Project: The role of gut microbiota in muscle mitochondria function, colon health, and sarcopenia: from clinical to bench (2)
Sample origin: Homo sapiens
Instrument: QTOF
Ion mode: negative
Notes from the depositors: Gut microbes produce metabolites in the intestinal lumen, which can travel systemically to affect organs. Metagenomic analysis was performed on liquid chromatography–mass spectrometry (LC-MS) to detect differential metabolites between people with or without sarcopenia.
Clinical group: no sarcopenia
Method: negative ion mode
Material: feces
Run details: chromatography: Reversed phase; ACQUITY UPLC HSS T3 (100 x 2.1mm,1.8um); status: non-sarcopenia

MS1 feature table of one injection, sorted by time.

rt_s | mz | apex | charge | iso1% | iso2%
68 | 94.030 | 7.3e2 | - | - | -
68 | 222.064 | 7.0e2 | - | - | -
68 | 173.046 | 6.8e2 | - | - | -
68 | 113.036 | 6.6e2 | - | - | -
68 | 427.123 | 6.4e2 | - | - | -
68 | 237.088 | 6.4e2 | - | - | -
68 | 113.025 | 6.0e2 | - | - | -
68 | 203.056 | 6.0e2 | - | - | -
68 | 586.197 | 6.0e2 | - | - | -
68 | 202.072 | 5.9e2 | - | - | -
68 | 355.097 | 5.3e2 | - | - | -
68 | 229.072 | 4.9e2 | - | - | -
68 | 272.078 | 4.9e2 | - | - | -
68 | 230.067 | 4.7e2 | - | - | -
68 | 214.071 | 4.4e2 | - | - | -
68 | 275.078 | 4.2e2 | - | - | -
68 | 231.051 | 4.1e2 | - | - | -
68 | 263.077 | 3.4e2 | - | - | -
68 | 232.082 | 3.3e2 | - | - | -
68 | 215.057 | 3.1e2 | - | - | -
68 | 231.135 | 7.6e2 | - | - | -
68 | 341.037 | 5.0e2 | - | - | -
68 | 154.051 | 3.2e2 | - | - | -
68 | 59.015 | 3.1e2 | - | - | -
69 | 279.038 | 1.2e3 | - | - | -
69 | 321.049 | 6.1e2 | - | - | -
69 | 390.076 | 4.8e2 | - | - | -
69 | 281.036 | 4.6e2 | - | - | -
69 | 330.060 | 4.1e2 | - | - | -
69 | 317.098 | 4.2e2 | - | - | -
69 | 178.087 | 3.5e2 | - | - | -
70 | 200.056 | 1.1e3 | - | - | -
71 | 173.082 | 7.9e2 | - | - | -
71 | 194.082 | 4.6e2 | - | - | -
71 | 229.035 | 3.6e2 | - | - | -
71 | 269.921 | 3.5e2 | - | - | -
71 | 131.035 | 1.3e3 | - | - | -
71 | 186.077 | 8.6e2 | - | - | -
71 | 231.097 | 6.1e2 | - | - | -
71 | 281.078 | 3.6e2 | - | - | -
